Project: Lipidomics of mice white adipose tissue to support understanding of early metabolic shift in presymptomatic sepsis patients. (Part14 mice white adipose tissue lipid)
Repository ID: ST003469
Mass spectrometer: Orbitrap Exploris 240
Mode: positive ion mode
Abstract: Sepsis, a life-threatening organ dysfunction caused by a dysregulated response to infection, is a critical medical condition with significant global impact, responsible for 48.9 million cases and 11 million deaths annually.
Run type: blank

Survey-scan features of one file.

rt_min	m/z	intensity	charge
13.79	782.581	9.3e4	-
13.79	894.999	8.1e4	-
13.79	615.488	7.7e4	-
13.79	672.491	6.5e4	-
13.79	847.620	6.5e4	-
13.79	638.571	6.4e4	-
13.79	571.461	5.6e4	-
13.79	305.303	5.0e4	-
13.81	685.204	2.0e5	-
13.81	665.498	1.1e5	-
13.81	681.846	6.1e4	-
13.82	772.566	1.2e5	-
13.82	724.041	1.1e5	-
13.82	469.296	8.7e4	-
13.82	786.576	6.7e4	-
13.82	792.088	6.6e4	-
13.82	1021.847	6.2e4	-
13.82	570.436	5.5e4	-
13.83	629.555	9.0e4	-
13.83	1011.290	7.3e4	-
13.83	609.882	6.8e4	-
13.83	256.300	5.7e4	-
13.84	633.507	8.8e4	-
13.84	761.220	7.7e4	-
13.84	413.266	6.0e4	-
13.84	993.816	5.7e4	-
13.85	922.771	1.6e5	1
13.85	955.759	8.2e4	-
13.85	491.309	7.1e4	-
13.85	737.633	5.4e4	-
13.86	684.614	1.2e5	-
13.86	978.834	1.2e5	1
13.86	927.728	8.3e4	1
13.86	1006.865	7.9e4	-
13.87	756.634	1.9e5	1
13.87	628.551	1.8e5	-
13.87	706.496	1.4e5	-
13.87	815.596	6.3e4	-
13.87	649.480	6.0e4	-
13.87	261.131	5.6e4	-
13.87	436.400	5.3e4	-
13.88	1282.313	6.3e4	-
13.88	273.167	6.3e4	-
13.88	656.583	6.3e4	-
13.89	522.597	1.1e5	-
13.89	521.829	6.0e4	-
13.90	687.443	1.5e5	-
13.90	695.021	8.4e4	-
13.90	350.254	8.0e4	-
13.90	731.535	7.4e4	-
13.90	357.927	7.1e4	-
13.90	1060.272	6.9e4	-
13.92	1398.990	1.3e5	-
13.92	669.622	1.2e5	-
13.92	733.548	8.0e4	-
13.92	573.860	6.7e4	-
13.93	220.935	1.9e5	-
13.93	1248.369	1.5e5	1
13.94	1262.376	1.7e5	1
13.94	499.314	1.1e5	2
13.94	761.467	1.0e5	-
13.94	1007.725	1.0e5	-
13.94	749.548	9.3e4	-
13.94	439.382	7.9e4	-
13.95	810.603	2.0e5	-
13.95	716.437	1.9e5	-
13.95	936.750	1.8e5	1
13.95	992.739	1.8e5	-
13.95	600.468	1.7e5	-
13.95	779.579	1.7e5	-
13.95	720.875	1.6e5	-
13.95	790.588	1.6e5	1
13.95	732.545	1.6e5	-
13.95	550.629	1.5e5	-
13.95	875.653	1.5e5	-
13.95	700.427	1.5e5	-
13.95	926.684	1.4e5	-
13.95	835.618	1.4e5	-
13.95	778.916	1.3e5	-
13.95	797.928	1.3e5	3
13.95	868.644	1.2e5	-
13.95	805.493	1.2e5	-
13.95	1034.678	1.2e5	-
13.95	661.496	1.2e5	-
13.95	628.381	1.2e5	-
13.95	759.899	1.1e5	-
13.95	644.495	1.1e5	-
13.95	730.534	1.1e5	-
13.95	964.712	1.1e5	-
13.95	697.654	1.1e5	-
13.95	776.573	1.1e5	-
13.95	777.577	1.0e5	-
13.95	984.726	1.0e5	-
13.95	996.605	1.0e5	-
13.95	701.193	1.0e5	3
13.95	687.506	9.6e4	-
13.95	587.868	9.4e4	-
13.95	914.678	9.2e4	-
13.95	694.522	9.0e4	-
13.95	1013.750	9.0e4	-
13.95	607.458	8.8e4	-
13.95	612.185	8.6e4	-
13.95	670.597	8.5e4	-
13.95	312.363	8.4e4	-
13.95	856.305	8.2e4	3
13.95	864.635	8.1e4	-
13.95	729.497	8.0e4	-
13.95	654.332	7.8e4	-
13.95	672.527	7.7e4	-
13.95	817.276	7.7e4	3
13.95	615.455	7.1e4	-
13.95	1020.698	6.5e4	-
13.95	601.374	6.3e4	-
13.96	521.328	1.3e5	-
13.96	726.625	9.2e4	-
13.96	721.206	8.4e4	-
13.96	819.599	8.3e4	-
13.96	865.529	7.1e4	-
13.96	464.431	5.7e4	-
13.97	753.563	9.9e4	-
13.98	1057.277	2.0e5	1
13.98	1056.277	1.8e5	-
13.98	985.723	9.7e4	-
13.98	612.374	9.4e4	-
13.98	714.587	7.7e4	-
13.98	453.344	7.2e4	-
13.98	510.400	6.8e4	-
13.98	663.166	5.7e4	-
13.98	436.400	5.0e4	-
13.99	686.204	1.8e5	1
13.99	559.517	8.6e4	-
13.99	521.828	7.1e4	-
13.99	307.950	5.4e4	-
13.99	450.415	5.0e4	-
14.00	573.359	8.1e4	-
14.00	631.392	7.7e4	-
14.00	593.443	7.0e4	-
14.00	491.309	6.9e4	-
14.00	579.362	6.0e4	-
14.01	736.457	1.1e5	-
14.01	584.438	6.5e4	-
14.01	636.981	5.4e4	-
14.02	707.495	1.3e5	-
14.02	762.559	8.8e4	-
14.02	1176.208	8.1e4	-
14.02	201.008	6.2e4	-
14.02	273.167	6.2e4	-
14.04	1010.291	1.4e5	1
14.04	1177.210	1.2e5	1
14.04	652.672	1.1e5	-
14.04	686.505	7.7e4	-
14.04	596.606	5.5e4	-
14.04	727.628	5.4e4	-
14.05	615.580	1.3e5	1
14.05	739.887	8.2e4	-
14.05	803.588	6.9e4	-
14.05	659.481	6.9e4	-
14.05	953.582	6.0e4	-
14.05	334.915	5.7e4	-
14.05	371.979	5.3e4	-
14.05	413.266	5.0e4	-
14.06	733.545	9.5e4	-
14.06	557.348	8.5e4	-
14.06	653.408	7.7e4	-
14.06	391.284	6.2e4	-
14.06	893.300	5.9e4	-
14.06	601.374	5.4e4	-
14.06	497.424	5.1e4	-
14.07	681.845	9.0e4	-
14.07	780.232	8.5e4	-
14.07	212.143	8.4e4	-
14.07	585.443	5.8e4	-
14.07	329.005	5.1e4	-
14.08	301.141	8.4e4	-
14.08	1000.289	7.0e4	-
14.08	717.440	6.9e4	-
14.08	540.410	6.4e4	-
14.09	736.474	7.3e4	-
14.09	551.346	7.0e4	-
14.09	836.217	5.9e4	-
14.09	450.415	5.1e4	-
14.09	964.713	5.0e4	-
14.10	721.506	2.0e5	-
14.10	626.236	1.1e5	-
14.10	825.605	6.4e4	-
14.10	226.891	5.7e4	-
14.11	740.640	1.5e5	-
14.11	1116.244	1.0e5	1
14.11	745.595	9.3e4	-
14.11	840.625	7.1e4	-
14.11	955.705	6.7e4	-
14.11	281.905	5.9e4	-
14.11	521.829	5.7e4	-
14.11	703.545	5.6e4	-
14.11	299.079	5.3e4	-
14.12	695.022	6.4e4	-
14.12	291.253	5.6e4	-
14.12	717.562	5.1e4	-
14.13	997.310	1.0e5	-
14.13	796.703	7.9e4	-
14.13	996.604	7.6e4	-
14.13	811.604	7.4e4	-
14.13	855.970	7.0e4	-
14.13	927.270	6.0e4	-
14.13	772.687	5.2e4	-
14.15	791.587	7.5e4	-
14.15	554.427	6.4e4	-
14.15	821.603	6.0e4	-
14.15	783.690	4.9e4	-
14.16	611.629	1.4e5	-
14.16	1040.632	8.2e4	-
14.16	741.643	7.5e4	-
14.16	969.736	6.7e4	-
14.16	729.497	6.1e4	-
14.16	614.410	5.1e4	-
14.17	888.303	2.0e5	1
14.17	1399.994	1.7e5	-
14.17	927.189	8.9e4	-
14.17	746.560	7.7e4	-
14.17	251.047	6.8e4	-
14.17	819.598	6.6e4	-
14.17	780.570	6.2e4	-
14.17	782.688	6.1e4	-
14.17	673.414	5.1e4	-
14.18	817.608	1.0e5	-
14.18	766.580	9.3e4	-
14.18	701.860	8.5e4	-
14.18	615.489	7.8e4	-
14.18	565.855	6.3e4	-
14.18	662.833	6.0e4	-
14.18	731.536	5.4e4	-
14.19	778.587	1.3e5	-
14.19	557.445	7.4e4	-
14.19	652.412	6.4e4	-
14.19	742.618	5.5e4	-
14.19	898.667	5.4e4	-
14.20	1323.394	9.2e4	-
14.20	926.687	7.6e4	-
14.20	774.564	7.6e4	-
14.20	508.545	7.4e4	-
14.20	300.202	5.8e4	-
14.20	588.553	5.5e4	-
14.21	1336.391	1.6e5	1
14.21	1324.393	1.4e5	1
14.21	570.435	7.5e4	-
14.21	762.561	7.0e4	-
14.21	836.622	6.3e4	-
14.21	747.261	5.9e4	-
14.21	672.527	5.8e4	-
14.21	305.303	5.7e4	-
14.21	529.414	5.7e4	-
14.21	291.253	5.0e4	-
14.22	1073.307	6.5e4	-
14.22	770.651	5.9e4	-
14.22	579.362	5.6e4	-
14.22	487.393	5.5e4	-
14.22	469.296	5.1e4	-
14.23	1133.294	8.8e4	-
14.23	601.374	5.5e4	-
14.23	652.671	5.3e4	-
14.24	776.574	6.8e4	-
14.24	1042.336	5.7e4	-
14.24	436.261	5.2e4	-
14.26	648.462	1.7e5	-
14.26	614.573	1.2e5	-
14.26	635.501	1.0e5	-
14.26	579.535	8.8e4	-
14.26	719.537	5.5e4	-
14.27	734.529	6.3e4	-
14.27	475.415	6.3e4	-
14.27	847.619	5.6e4	-
14.27	643.151	5.5e4	-
14.27	623.804	5.0e4	-
14.28	933.693	7.0e4	-
14.28	817.276	6.3e4	-
14.28	371.979	5.4e4	-
14.29	1006.865	8.1e4	1
14.29	513.419	7.1e4	-
14.29	730.535	6.8e4	-
14.29	779.587	6.7e4	-
14.30	951.805	1.0e5	-
14.30	1171.416	8.2e4	1
14.30	955.758	7.8e4	-
14.30	695.022	6.3e4	-
14.30	281.905	5.3e4	-
14.30	637.469	5.3e4	-
14.31	927.270	6.2e4	-
14.31	856.637	6.1e4	-
14.32	1130.293	1.2e5	1
14.32	761.221	9.5e4	-
14.32	653.409	6.2e4	-
14.32	836.220	5.7e4	-
14.32	614.409	5.2e4	-
14.33	758.384	2.0e5	1
14.33	559.553	1.0e5	-
14.33	978.833	6.6e4	-
14.33	717.440	6.4e4	-
14.33	327.008	5.5e4	-
14.34	753.430	5.6e4	-
14.34	817.943	4.9e4	-
14.35	985.728	5.1e4	-
14.38	773.275	1.9e5	1
14.38	784.666	1.4e5	1
14.38	834.234	6.7e4	-
14.38	521.829	6.6e4	-
14.38	753.562	5.6e4	-
14.39	661.538	1.8e5	1
14.39	712.645	1.7e5	1
14.39	624.138	6.5e4	-
14.39	703.507	5.4e4	-
14.39	1043.273	5.2e4	-
14.39	856.305	5.2e4	-
14.40	698.630	7.9e4	-
14.40	777.576	7.7e4	-
14.40	818.593	7.2e4	-
14.40	803.589	6.5e4	-
14.40	847.619	5.8e4	1
14.40	685.617	5.3e4	-
14.40	604.456	5.1e4	-
14.40	543.842	4.9e4	-
14.41	775.565	5.2e4	-
14.41	1068.645	5.0e4	-
14.42	590.551	8.8e4	-
14.42	762.181	5.9e4	-
14.42	815.596	5.8e4	-
14.42	1192.371	5.3e4	-
14.42	584.438	5.2e4	-
14.43	677.512	8.2e4	-
14.43	920.558	5.6e4	-
14.43	672.526	5.5e4	-
14.43	469.296	5.3e4	-
14.43	832.606	5.0e4	-
14.44	1397.411	1.3e5	1
14.44	1410.415	9.6e4	1
14.44	782.687	7.2e4	-
14.44	812.698	6.1e4	-
14.44	631.393	5.7e4	-
14.45	1424.446	2.2e5	-
14.45	1396.410	8.3e4	-
14.45	760.551	7.6e4	-
14.45	1072.309	6.9e4	-
14.45	762.561	6.4e4	-
14.45	1409.408	6.4e4	-
14.45	834.615	5.2e4	-
14.46	633.507	5.2e4	-
14.47	241.204	5.5e4	-
14.49	955.706	6.8e4	-
14.50	835.224	7.8e4	-
14.51	579.362	5.7e4	-
14.52	256.300	5.0e4	-
14.53	1205.316	9.3e4	1
14.53	1204.310	7.5e4	-
14.53	637.469	5.5e4	-
14.53	568.348	5.4e4	-
14.54	730.534	6.9e4	-
14.54	775.068	6.7e4	-
14.54	950.285	6.4e4	-
14.54	609.882	5.9e4	-
14.54	869.646	5.8e4	-
14.54	591.496	5.6e4	-
14.54	623.803	5.1e4	-
14.55	947.287	7.7e4	1
14.55	477.302	6.9e4	-
14.55	856.635	6.7e4	-
14.55	1035.681	6.1e4	-
14.56	794.082	6.3e4	-
14.56	624.631	6.2e4	-
14.56	551.346	6.1e4	-
14.56	749.548	5.7e4	-
14.56	933.694	5.7e4	-
14.56	534.283	5.0e4	-
14.57	721.207	7.1e4	-
14.57	772.568	6.1e4	-
14.57	985.727	5.8e4	-
14.57	587.868	5.3e4	-
14.57	661.496	5.2e4	-
14.59	1244.434	6.6e4	1
14.60	701.193	7.5e4	-
14.60	801.588	7.3e4	-
14.60	769.676	5.7e4	-
14.61	810.717	6.7e4	-
14.61	893.659	5.3e4	-
14.61	1208.310	5.1e4	-
14.62	773.626	7.9e4	-
14.62	1204.313	7.8e4	-
14.62	791.590	5.7e4	-
14.62	848.628	5.7e4	-
14.62	436.400	5.6e4	-
14.62	535.837	5.1e4	-
14.63	668.656	6.1e4	-
14.63	856.305	5.8e4	-
14.64	768.671	1.1e5	-
14.64	824.734	6.9e4	-
14.66	565.603	1.1e5	-
14.66	818.594	7.1e4	-
14.66	811.603	6.1e4	-
14.66	840.623	5.6e4	-
14.67	638.693	1.1e5	1
14.67	1498.465	1.0e5	1
14.67	834.227	7.7e4	-
